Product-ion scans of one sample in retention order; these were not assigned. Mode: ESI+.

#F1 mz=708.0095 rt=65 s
m/z 477.9793 : 6, 497.9963 : 7, 519.9868 : 6, 540.0045 : 11, 582.0203 : 23, 583.0153 : 7, 595.9929 : 4, 602.0241 : 100, 603.0210 : 15, 622.0305 : 15, 649.9859 : 5, 668.0182 : 8, 670.0040 : 7, 686.0275 : 4, 688.0128 : 14, 689.0150 : 6, 690.0046 : 34, 690.9945 : 7, 692.0062 : 7, 693.0331 : 6, 706.0187 : 9, 708.0146 : 53.

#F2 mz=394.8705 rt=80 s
m/z 106.9499 : 10, 122.9248 : 100, 123.9270 : 6, 124.9245 : 12, 174.9387 : 11, 190.9105 : 14, 191.0771 : 29, 197.0898 : 5, 210.0314 : 5, 235.0550 : 6, 243.9921 : 5, 258.8949 : 12, 268.1698 : 5, 328.0925 : 5, 329.0871 : 6, 329.8443 : 5, 348.0725 : 5, 352.0741 : 4, 352.1555 : 4, 364.0923 : 7, 377.0590 : 4.

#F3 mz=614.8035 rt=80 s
m/z 110.0682 : 5, 122.9236 : 100, 124.9203 : 12, 174.9350 : 14, 176.9396 : 5, 190.9106 : 28, 191.0760 : 5, 192.9124 : 5, 193.0003 : 5, 196.8711 : 9, 206.8900 : 14, 207.0489 : 28, 208.0540 : 6, 208.8819 : 6, 212.8433 : 7, 216.0096 : 6, 223.0223 : 24, 235.0518 : 14, 242.9274 : 20, 255.9742 : 5, 256.0374 : 5, 258.8995 : 75, 260.9045 : 12, 274.8725 : 31, 277.8776 : 6, 307.0386 : 5, 307.0988 : 5, 310.0226 : 8, 313.0663 : 5, 328.0895 : 6, 329.0363 : 9, 342.1033 : 6, 343.0364 : 9, 360.0315 : 10, 394.8705 : 5, 500.1214 : 7.

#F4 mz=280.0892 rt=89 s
m/z 104.1088 : 19, 112.0734 : 7, 113.0367 : 5, 118.0888 : 4, 119.0631 : 5, 120.0724 : 6, 124.0827 : 6, 129.1012 : 15, 130.0854 : 17, 145.0546 : 4, 167.0881 : 7, 169.1032 : 6, 178.0803 : 4, 195.1085 : 7, 196.1167 : 5, 201.0547 : 4, 209.0885 : 5, 214.1217 : 5, 215.1234 : 8, 221.0183 : 100, 222.0220 : 7, 226.1132 : 7, 227.8836 : 8, 246.0963 : 4, 261.1388 : 6, 262.9216 : 4, 263.9041 : 10, 280.0931 : 10.

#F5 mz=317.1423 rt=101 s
m/z 96.0773 : 5, 101.0695 : 8, 102.0734 : 6, 110.0663 : 6, 127.0950 : 5, 129.1010 : 11, 131.0562 : 5, 134.0458 : 5, 141.0016 : 5, 145.0660 : 5, 149.0612 : 5, 155.0796 : 6, 155.1199 : 6, 156.0752 : 5, 166.0470 : 16, 168.1021 : 4, 169.0580 : 8, 175.1212 : 16, 183.0766 : 5, 183.1113 : 11, 184.0612 : 4, 185.0880 : 5, 189.0873 : 100, 190.0922 : 9, 191.0676 : 8, 201.0904 : 6, 213.0847 : 12, 213.9543 : 5, 227.0663 : 6, 228.1043 : 5, 230.1078 : 7, 231.1094 : 6, 235.0749 : 4, 256.1313 : 6, 270.1097 : 5, 285.1096 : 4.

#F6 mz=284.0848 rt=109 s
m/z 98.0623 : 12, 113.0912 : 9, 119.0601 : 20, 131.0585 : 9, 134.0713 : 10, 135.0513 : 14, 139.0492 : 23, 146.0716 : 22, 148.0868 : 100, 149.0692 : 19, 154.0829 : 11, 162.0626 : 13, 163.0499 : 16, 167.0440 : 9, 168.0880 : 10, 176.0815 : 92, 177.0649 : 43, 178.0655 : 13, 181.0995 : 99, 192.0720 : 17, 194.0932 : 31, 195.0863 : 8, 199.1074 : 10, 204.0803 : 14, 205.0616 : 63, 208.1128 : 11, 209.0936 : 46, 220.0750 : 27, 222.0918 : 8, 224.1022 : 11, 226.1256 : 13, 227.1034 : 41, 238.0806 : 8, 240.0920 : 9, 251.1170 : 14, 269.1235 : 15.

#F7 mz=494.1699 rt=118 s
m/z 102.0596 : 8, 126.0534 : 30, 129.0644 : 10, 129.1152 : 7, 130.0477 : 7, 144.0715 : 8, 145.0636 : 12, 151.0703 : 7, 154.0475 : 19, 157.0606 : 25, 158.0436 : 9, 163.0687 : 30, 165.0779 : 7, 171.0705 : 21, 175.0690 : 31, 185.0542 : 9, 187.0718 : 45, 189.0879 : 100, 190.0911 : 16, 199.0651 : 11, 203.0656 : 63, 204.0724 : 11, 214.0855 : 9, 217.0829 : 64, 217.1320 : 16, 227.0617 : 12, 242.0726 : 9, 243.0687 : 7, 260.0855 : 24, 265.0855 : 8, 268.0946 : 7, 278.0945 : 35, 314.0912 : 15, 320.6654 : 7, 331.8339 : 8, 332.1051 : 7.

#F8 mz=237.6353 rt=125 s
m/z 98.0211 : 6, 98.0864 : 6, 110.0606 : 6, 112.0504 : 7, 113.1054 : 6, 115.0886 : 8, 127.0907 : 11, 127.1046 : 8, 130.0849 : 7, 139.0510 : 10, 139.0894 : 6, 141.1013 : 100, 142.1091 : 10, 151.0865 : 7, 156.0776 : 8, 157.0690 : 6, 164.1026 : 9, 165.1207 : 9, 167.1181 : 24, 175.1202 : 8, 177.1033 : 13, 183.1266 : 7, 185.1092 : 6, 190.0867 : 7, 195.1118 : 41, 196.1005 : 6, 198.0825 : 6, 199.1160 : 12, 204.1302 : 11, 212.1095 : 6, 218.1427 : 7, 220.1017 : 7, 223.1055 : 9, 224.1395 : 9, 234.1215 : 10, 235.1156 : 8.

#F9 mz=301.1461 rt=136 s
m/z 95.0635 : 8, 104.0521 : 7, 105.9340 : 7, 110.0725 : 7, 112.0892 : 6, 126.1021 : 7, 127.0881 : 50, 129.1051 : 7, 130.0549 : 8, 133.0283 : 22, 137.1080 : 7, 141.1014 : 8, 142.0894 : 7, 152.0564 : 100, 153.0350 : 10, 155.0802 : 31, 168.0631 : 7, 169.1001 : 13, 170.0491 : 6, 175.0659 : 9, 176.0759 : 8, 177.0774 : 8, 177.9074 : 6, 183.1322 : 6, 195.0814 : 6, 198.1118 : 6, 199.1039 : 7, 201.0633 : 6, 209.9455 : 6, 213.1048 : 7, 222.1418 : 6, 226.0592 : 7, 226.1226 : 26, 244.1256 : 7, 250.0288 : 6, 259.0919 : 6.

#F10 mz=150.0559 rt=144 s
m/z 96.0762 : 8, 104.0540 : 9, 105.0607 : 9, 106.0628 : 19, 106.9941 : 8, 107.0373 : 18, 109.0520 : 20, 110.0315 : 48, 122.0530 : 10, 128.0465 : 12, 128.9879 : 11, 134.0330 : 7, 134.0588 : 57, 135.0288 : 100.

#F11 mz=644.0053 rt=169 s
m/z 97.0461 : 8, 110.0730 : 7, 169.0606 : 8, 175.1155 : 6, 201.0959 : 8, 216.0994 : 6, 217.0750 : 7, 218.1430 : 6, 219.1532 : 6, 238.1175 : 6, 260.9902 : 6, 275.1598 : 13, 277.1072 : 7, 312.1741 : 7, 315.1640 : 7, 322.1206 : 6, 330.0783 : 7, 340.1592 : 6, 345.1396 : 6, 345.8835 : 6, 355.0519 : 6, 357.2297 : 7, 403.2394 : 6, 418.0231 : 6, 442.2472 : 7, 446.2312 : 12, 456.2465 : 5, 474.2499 : 6, 493.0584 : 6, 512.2458 : 8, 527.0900 : 6, 553.2963 : 8, 557.2812 : 10, 582.0200 : 6, 588.3022 : 7, 644.0123 : 100.

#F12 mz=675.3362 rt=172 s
m/z 182.0902 : 10, 259.1063 : 8, 275.1661 : 8, 314.1838 : 6, 324.1616 : 6, 332.1900 : 11, 341.1786 : 12, 342.1738 : 10, 368.1868 : 5, 387.2018 : 6, 398.2032 : 14, 405.2102 : 11, 425.2119 : 6, 442.2404 : 6, 453.2110 : 7, 458.2422 : 7, 474.2682 : 8, 476.2448 : 20, 477.2570 : 5, 498.2259 : 8, 515.2549 : 21, 516.2442 : 6, 526.2299 : 7, 531.2807 : 8, 541.2723 : 5, 542.2549 : 14, 552.2414 : 6, 569.2648 : 24, 570.2670 : 8, 586.2954 : 28, 587.2881 : 7, 604.3058 : 10, 623.2671 : 6, 658.3206 : 18, 659.3103 : 7, 675.3439 : 100.

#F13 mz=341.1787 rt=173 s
m/z 99.0545 : 16, 101.0718 : 17, 117.0635 : 14, 127.0492 : 50, 128.0817 : 16, 129.1018 : 17, 130.0510 : 39, 141.1011 : 100, 145.0632 : 33, 147.0761 : 28, 156.0697 : 14, 156.0835 : 16, 167.1161 : 29, 183.0748 : 17, 184.0738 : 20, 185.0691 : 21, 195.1136 : 21, 196.1142 : 18, 201.1259 : 16, 218.1452 : 20, 225.1326 : 17, 234.1281 : 26, 235.1307 : 16, 241.0909 : 30, 244.1296 : 83, 245.1383 : 15, 267.1481 : 15, 276.1758 : 25, 285.1642 : 16, 310.1458 : 15, 314.1818 : 14, 323.1743 : 14, 325.1686 : 15, 326.1482 : 15, 327.1906 : 16, 341.1745 : 22.

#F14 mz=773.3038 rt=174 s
m/z 261.1498 : 5, 405.1980 : 5, 476.2494 : 7, 531.2917 : 6, 533.2503 : 5, 542.2582 : 4, 551.2808 : 4, 569.2694 : 8, 570.2654 : 7, 586.2947 : 17, 657.3243 : 5, 658.3139 : 16, 675.3474 : 100, 676.3472 : 30, 677.3596 : 9.

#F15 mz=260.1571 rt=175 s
m/z 102.0588 : 10, 110.0721 : 9, 112.0791 : 7, 114.0528 : 5, 116.0913 : 7, 120.0789 : 5, 129.0939 : 7, 130.0506 : 100, 131.0536 : 7, 134.0590 : 5, 139.0464 : 5, 140.0737 : 5, 146.0597 : 7, 147.0754 : 29, 147.1167 : 5, 148.0783 : 6, 152.0576 : 6, 152.1414 : 5, 155.0770 : 5, 166.0907 : 7, 168.0776 : 5, 172.9377 : 5, 174.0849 : 10, 181.0631 : 7, 183.1078 : 6, 185.0542 : 8, 195.0703 : 9, 197.1670 : 6, 198.1441 : 5, 202.9674 : 5, 208.9616 : 5, 212.1299 : 6, 223.0672 : 5, 243.1127 : 6, 243.1670 : 7, 260.1576 : 6.

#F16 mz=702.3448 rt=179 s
m/z 129.1009 : 24, 141.1023 : 16, 182.0899 : 24, 200.1067 : 23, 234.1209 : 20, 284.1570 : 17, 286.1093 : 52, 314.1448 : 22, 339.1389 : 17, 341.1837 : 19, 342.1906 : 16, 369.1938 : 19, 414.2113 : 40, 417.2466 : 18, 432.2151 : 58, 455.2314 : 22, 462.2058 : 31, 468.2190 : 16, 485.2085 : 19, 503.2515 : 31, 504.2737 : 29, 542.2702 : 43, 569.2711 : 42, 578.2685 : 36, 579.2452 : 19, 588.3010 : 16, 595.2988 : 18, 596.2742 : 62, 597.2856 : 19, 613.3054 : 100, 614.2723 : 23, 614.2954 : 29, 631.3282 : 41, 642.2604 : 19, 668.3040 : 19, 685.3238 : 47.

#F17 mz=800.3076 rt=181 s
m/z 286.1128 : 7, 432.2239 : 13, 503.2591 : 6, 569.2603 : 8, 588.3206 : 4, 596.2819 : 5, 613.3044 : 14, 631.3003 : 4, 668.3305 : 4, 685.3290 : 13, 702.3544 : 100, 703.3513 : 21, 704.3602 : 5.

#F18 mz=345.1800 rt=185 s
m/z 110.0622 : 11, 117.0669 : 12, 127.0844 : 6, 129.1077 : 8, 130.0506 : 5, 134.0461 : 9, 141.1002 : 31, 145.0623 : 36, 152.0568 : 100, 155.0813 : 11, 161.0894 : 16, 166.0534 : 12, 169.1329 : 7, 182.0923 : 11, 183.0741 : 6, 183.1286 : 7, 193.0963 : 7, 200.1063 : 8, 202.0839 : 7, 207.1119 : 6, 215.1376 : 26, 216.1404 : 8, 224.1372 : 7, 225.1692 : 10, 229.1687 : 9, 249.0670 : 5, 285.1568 : 22, 288.8151 : 5, 296.1674 : 9, 297.1236 : 6, 314.1817 : 15, 324.1733 : 7, 325.1647 : 8, 326.1675 : 8, 328.1927 : 6, 342.1770 : 6.

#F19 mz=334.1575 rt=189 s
m/z 102.0571 : 7, 110.0737 : 8, 112.0552 : 5, 114.0913 : 21, 118.0888 : 18, 125.0695 : 7, 126.0615 : 5, 129.0615 : 7, 129.0992 : 5, 130.0474 : 14, 144.0719 : 5, 148.0609 : 21, 149.0571 : 18, 150.0877 : 5, 153.0322 : 5, 153.1335 : 5, 156.0786 : 6, 159.1130 : 100, 160.0762 : 5, 181.0633 : 9, 182.0502 : 5, 183.0767 : 7, 197.0435 : 5, 204.0804 : 5, 207.0874 : 8, 215.1389 : 17, 225.0432 : 6, 231.0808 : 5, 238.1074 : 7, 246.8780 : 5, 247.1266 : 7, 253.1235 : 16, 258.1100 : 7, 261.0439 : 6, 261.1615 : 6, 300.8596 : 7.

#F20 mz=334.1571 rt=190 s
m/z 96.0852 : 6, 99.0558 : 5, 105.0366 : 5, 112.0944 : 5, 114.0659 : 4, 114.0916 : 13, 118.0849 : 24, 130.0476 : 11, 131.0609 : 5, 141.1023 : 5, 147.1137 : 5, 148.0574 : 13, 149.0585 : 5, 154.0633 : 4, 156.0661 : 4, 159.1115 : 100, 160.1127 : 4, 171.0777 : 5, 179.1109 : 5, 180.0743 : 5, 187.1033 : 8, 211.1019 : 5, 217.0952 : 9, 245.1341 : 4, 253.1108 : 6, 270.1001 : 5, 283.1072 : 5, 290.1127 : 5.

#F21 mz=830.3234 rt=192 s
m/z 215.1363 : 6, 316.1244 : 7, 599.2753 : 5, 626.2935 : 11, 643.3232 : 13, 715.3367 : 12, 716.3503 : 6, 732.3615 : 100, 733.3713 : 25, 734.3740 : 8.

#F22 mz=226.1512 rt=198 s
m/z 95.0517 : 9, 98.0609 : 8, 107.0447 : 8, 108.0452 : 4, 112.0762 : 10, 116.0737 : 8, 125.0707 : 100, 126.0730 : 12, 132.9379 : 6, 136.1182 : 6, 153.0484 : 6, 154.0733 : 44, 154.1328 : 5, 155.0767 : 4, 164.9246 : 5, 165.1154 : 5, 179.1166 : 6, 180.0641 : 6, 180.9235 : 4, 181.1332 : 30, 184.9520 : 6, 189.0181 : 4, 207.1119 : 5, 209.1301 : 95, 210.1316 : 12, 211.1330 : 10, 212.9623 : 9.

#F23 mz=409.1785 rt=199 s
m/z 96.0405 : 11, 102.0509 : 9, 115.0399 : 8, 128.0706 : 8, 131.0330 : 10, 136.0610 : 8, 141.1117 : 10, 142.0536 : 9, 148.0611 : 18, 150.0916 : 45, 178.0819 : 13, 180.0684 : 11, 182.1184 : 20, 197.1265 : 9, 198.1118 : 31, 202.0611 : 10, 216.0858 : 13, 216.1196 : 27, 226.0712 : 10, 230.1369 : 12, 247.1006 : 10, 253.0324 : 9, 262.1283 : 8, 283.2648 : 8, 305.1221 : 13, 307.1337 : 9, 319.1480 : 10, 325.1386 : 100, 326.1385 : 16, 338.1862 : 10, 350.1666 : 9, 354.1687 : 9, 355.1525 : 13, 356.1529 : 16, 373.1147 : 9, 373.1632 : 27.

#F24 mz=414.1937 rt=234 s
m/z 116.0683 : 5, 125.0711 : 6, 127.0879 : 19, 153.0552 : 8, 155.0778 : 7, 157.1013 : 5, 164.0800 : 5, 167.0869 : 8, 168.9839 : 5, 183.1111 : 6, 189.0864 : 100, 190.0892 : 14, 191.1003 : 6, 198.9659 : 5, 201.0665 : 6, 201.1259 : 5, 205.0983 : 6, 209.1266 : 40, 210.1289 : 7, 211.1146 : 5, 212.1047 : 7, 220.1110 : 6, 226.1501 : 41, 227.1221 : 5, 227.1562 : 15, 228.1583 : 6, 240.1059 : 6, 245.1174 : 7, 249.0960 : 8, 268.1335 : 7, 269.1237 : 6, 286.1382 : 55, 290.1143 : 5, 363.0309 : 6, 398.1742 : 6, 405.1917 : 5.

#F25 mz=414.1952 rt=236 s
m/z 103.9424 : 7, 115.0869 : 9, 120.0407 : 6, 125.0707 : 7, 127.0834 : 13, 128.0742 : 6, 131.0591 : 7, 136.0716 : 6, 139.0856 : 7, 148.9712 : 8, 151.9812 : 6, 155.0807 : 12, 158.0909 : 8, 165.0515 : 7, 175.0356 : 8, 186.1311 : 6, 189.0863 : 96, 190.0932 : 6, 208.0062 : 7, 209.0951 : 7, 209.1293 : 41, 215.0650 : 9, 226.1530 : 70, 227.1535 : 8, 230.1554 : 7, 258.1122 : 6, 265.1354 : 7, 269.1568 : 6, 270.1416 : 6, 286.1436 : 100, 287.1442 : 11, 291.1441 : 6, 293.1411 : 7, 295.1422 : 7, 368.0964 : 8, 380.1890 : 7.

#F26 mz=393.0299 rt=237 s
m/z 129.1013 : 5, 156.9795 : 40, 174.9903 : 64, 193.0016 : 100, 211.0124 : 37, 275.0110 : 20, 293.0192 : 12.

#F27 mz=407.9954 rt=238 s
m/z 127.0874 : 13, 143.9488 : 7, 145.9697 : 8, 152.0705 : 13, 157.9494 : 7, 161.9590 : 28, 161.9907 : 8, 162.9690 : 7, 171.9443 : 10, 172.9535 : 14, 177.9551 : 7, 177.9827 : 6, 179.9718 : 43, 189.9571 : 48, 190.9603 : 25, 195.9662 : 11, 207.9675 : 100, 208.9687 : 8, 209.1281 : 8, 211.0071 : 6, 217.9842 : 10, 223.0770 : 6, 225.9793 : 24, 226.1558 : 8, 227.1049 : 6, 230.9800 : 11, 231.1115 : 6, 234.1237 : 6, 247.1056 : 7, 261.9809 : 8, 279.9831 : 11, 296.1728 : 7, 325.9910 : 10, 335.0774 : 7, 335.1222 : 7, 338.7082 : 8.

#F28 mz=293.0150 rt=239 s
m/z 109.0244 : 5, 109.0790 : 5, 110.0690 : 6, 110.9729 : 8, 111.0573 : 5, 111.0757 : 5, 122.0255 : 7, 127.0411 : 6, 128.0300 : 8, 138.9671 : 15, 146.9904 : 5, 147.9607 : 5, 148.0333 : 5, 155.0313 : 9, 156.9823 : 26, 158.9730 : 4, 162.9740 : 9, 164.0377 : 7, 165.0131 : 5, 165.0710 : 5, 174.9893 : 58, 175.1699 : 7, 176.1242 : 5, 176.9892 : 4, 182.0431 : 7, 185.0489 : 5, 189.9520 : 7, 192.9638 : 11, 193.0024 : 100, 194.0051 : 6, 197.1030 : 6, 199.0186 : 6, 209.0939 : 5, 211.0133 : 31, 212.0107 : 5, 240.1435 : 5.

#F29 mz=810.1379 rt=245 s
m/z 189.1222 : 29, 622.0290 : 100, 623.0338 : 12.

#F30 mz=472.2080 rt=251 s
m/z 102.0574 : 39, 112.0844 : 20, 113.0704 : 31, 115.0840 : 20, 138.0450 : 23, 139.0839 : 22, 157.1154 : 23, 171.0758 : 29, 173.0604 : 24, 179.0377 : 25, 181.0632 : 33, 181.0941 : 51, 182.1019 : 37, 185.0932 : 20, 187.0736 : 34, 187.1033 : 32, 197.1059 : 24, 205.0824 : 35, 208.9807 : 20, 215.0956 : 20, 226.1233 : 32, 236.1032 : 20, 240.1463 : 32, 245.9690 : 22, 254.1019 : 21, 256.0286 : 24, 268.1400 : 86, 269.1142 : 23, 269.1435 : 42, 286.1575 : 36, 308.1335 : 41, 327.0290 : 20, 343.1709 : 100, 344.1653 : 42, 421.1858 : 22, 440.1269 : 24.

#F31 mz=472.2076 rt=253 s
m/z 115.0871 : 10, 128.1061 : 7, 136.0732 : 8, 140.0802 : 8, 141.0636 : 11, 170.0443 : 22, 181.0966 : 14, 183.1169 : 8, 187.0399 : 7, 188.0690 : 6, 205.0807 : 16, 205.1118 : 11, 206.0916 : 8, 208.1135 : 8, 209.0668 : 11, 209.0885 : 14, 211.1029 : 7, 237.1382 : 8, 240.1397 : 12, 242.0800 : 8, 243.0279 : 8, 251.1188 : 11, 258.1125 : 8, 268.1486 : 11, 269.1453 : 8, 280.1302 : 10, 308.1325 : 19, 325.1579 : 13, 326.1746 : 7, 327.1562 : 9, 336.7766 : 7, 343.1717 : 44, 344.1649 : 9, 359.1669 : 7, 454.1759 : 8, 472.2104 : 100.

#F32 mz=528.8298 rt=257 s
m/z 133.0602 : 4, 136.0552 : 10, 138.0646 : 6, 140.1161 : 5, 143.1060 : 5, 146.0277 : 12, 147.0537 : 13, 162.0242 : 6, 164.0381 : 7, 174.0723 : 5, 188.0269 : 7, 197.1012 : 5, 211.0534 : 7, 213.9755 : 5, 218.9498 : 5, 234.9042 : 16, 243.1136 : 5, 252.9179 : 27, 253.9321 : 4, 270.9237 : 100, 272.9234 : 5, 302.1637 : 4, 311.1095 : 4, 314.1140 : 4, 328.0895 : 17, 332.8837 : 21, 333.8129 : 5, 336.8647 : 5, 350.8931 : 78, 358.1083 : 11, 368.8898 : 14, 394.1415 : 4, 433.1435 : 5, 434.1962 : 8, 434.6804 : 4, 521.7346 : 5.

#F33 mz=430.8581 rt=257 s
m/z 112.0321 : 5, 129.1036 : 11, 130.0919 : 5, 147.0890 : 5, 148.0504 : 5, 154.9423 : 10, 159.1111 : 26, 165.0748 : 4, 172.9494 : 9, 187.1071 : 6, 190.9626 : 15, 193.0610 : 5, 202.1087 : 4, 225.1519 : 6, 229.1162 : 4, 230.1112 : 6, 231.1034 : 5, 234.9046 : 17, 237.1010 : 5, 252.9159 : 28, 270.9288 : 100, 272.9336 : 8, 286.1421 : 7, 288.9342 : 10, 293.9561 : 5, 311.1718 : 4, 335.1406 : 4, 335.2175 : 4, 350.8661 : 6, 350.8976 : 8.

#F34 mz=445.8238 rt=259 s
m/z 129.0905 : 9, 130.0887 : 6, 134.0965 : 7, 150.1078 : 9, 152.0590 : 32, 153.0585 : 8, 173.1232 : 7, 176.0513 : 6, 204.1287 : 8, 205.9334 : 6, 207.0382 : 8, 211.1164 : 6, 247.8704 : 6, 249.8397 : 10, 249.8716 : 23, 250.8816 : 7, 250.9385 : 6, 251.1710 : 11, 252.1224 : 7, 252.9048 : 8, 265.8901 : 9, 267.8866 : 49, 268.8912 : 12, 279.1359 : 6, 283.9062 : 9, 285.8962 : 100, 286.8909 : 10, 320.0788 : 9, 337.1184 : 9, 337.1761 : 8, 348.0748 : 8, 348.8403 : 6, 365.8631 : 15, 367.1226 : 7, 394.1388 : 8, 396.1492 : 6.

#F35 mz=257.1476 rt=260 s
m/z 100.0758 : 21, 101.0794 : 7, 110.0681 : 7, 114.0533 : 5, 124.0561 : 6, 128.0703 : 100, 129.0730 : 12, 130.0849 : 4, 138.0860 : 5, 142.0847 : 10, 143.0891 : 7, 149.0690 : 11, 153.0559 : 6, 158.1512 : 5, 165.0712 : 7, 167.0814 : 28, 168.0878 : 6, 176.9622 : 7, 177.9609 : 4, 195.0210 : 7, 195.0766 : 31, 209.1066 : 6, 211.1132 : 5, 211.1501 : 7, 213.0823 : 12, 222.1258 : 4, 238.9225 : 7, 240.9243 : 4, 241.0864 : 8, 255.1654 : 5.

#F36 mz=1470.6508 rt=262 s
m/z 196.9599 : 96, 261.1436 : 6, 294.9374 : 79, 392.9143 : 100, 490.8859 : 53, 588.8651 : 50, 590.8691 : 5, 686.8351 : 37, 784.8210 : 25, 786.8717 : 4, 882.7942 : 20, 1078.7743 : 9.

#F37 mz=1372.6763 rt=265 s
m/z 196.9604 : 63, 294.9361 : 80, 392.9121 : 100, 490.8877 : 93, 492.8984 : 6, 588.8680 : 54, 686.8406 : 33, 784.8342 : 7, 980.7610 : 5.

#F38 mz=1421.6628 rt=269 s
m/z 98.9804 : 12, 116.0145 : 5, 116.9982 : 5, 196.9605 : 100, 261.1518 : 10, 294.9386 : 87, 392.9175 : 70, 490.8938 : 62, 588.8702 : 54, 641.7635 : 5, 686.8514 : 28, 784.8188 : 25, 882.8065 : 19, 883.8060 : 6, 980.7811 : 18, 1176.7170 : 6, 1274.7316 : 7.

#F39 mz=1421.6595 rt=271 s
m/z 98.9836 : 12, 134.1742 : 5, 149.0788 : 4, 175.0276 : 4, 189.1197 : 4, 196.9601 : 100, 294.9354 : 73, 296.9351 : 4, 392.9160 : 52, 394.9211 : 5, 490.8930 : 70, 492.8947 : 5, 576.9980 : 7, 588.8658 : 57, 686.2054 : 5, 686.8586 : 31, 688.8516 : 13, 691.0233 : 5, 784.8193 : 36, 882.8036 : 18, 884.7852 : 4, 980.7683 : 16, 1078.7249 : 6, 1274.7203 : 5.

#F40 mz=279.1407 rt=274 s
m/z 101.0569 : 11, 113.0587 : 100, 114.0594 : 11, 131.0675 : 33, 149.0805 : 15, 180.8944 : 4.

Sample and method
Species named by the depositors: Colostethus panamansis
MS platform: maXis
Study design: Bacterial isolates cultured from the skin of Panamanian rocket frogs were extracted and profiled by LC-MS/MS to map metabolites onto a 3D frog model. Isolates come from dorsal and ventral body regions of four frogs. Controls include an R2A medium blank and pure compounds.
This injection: setting: ventral skin; extract: ethyl acetate; medium: R2A broth
Study: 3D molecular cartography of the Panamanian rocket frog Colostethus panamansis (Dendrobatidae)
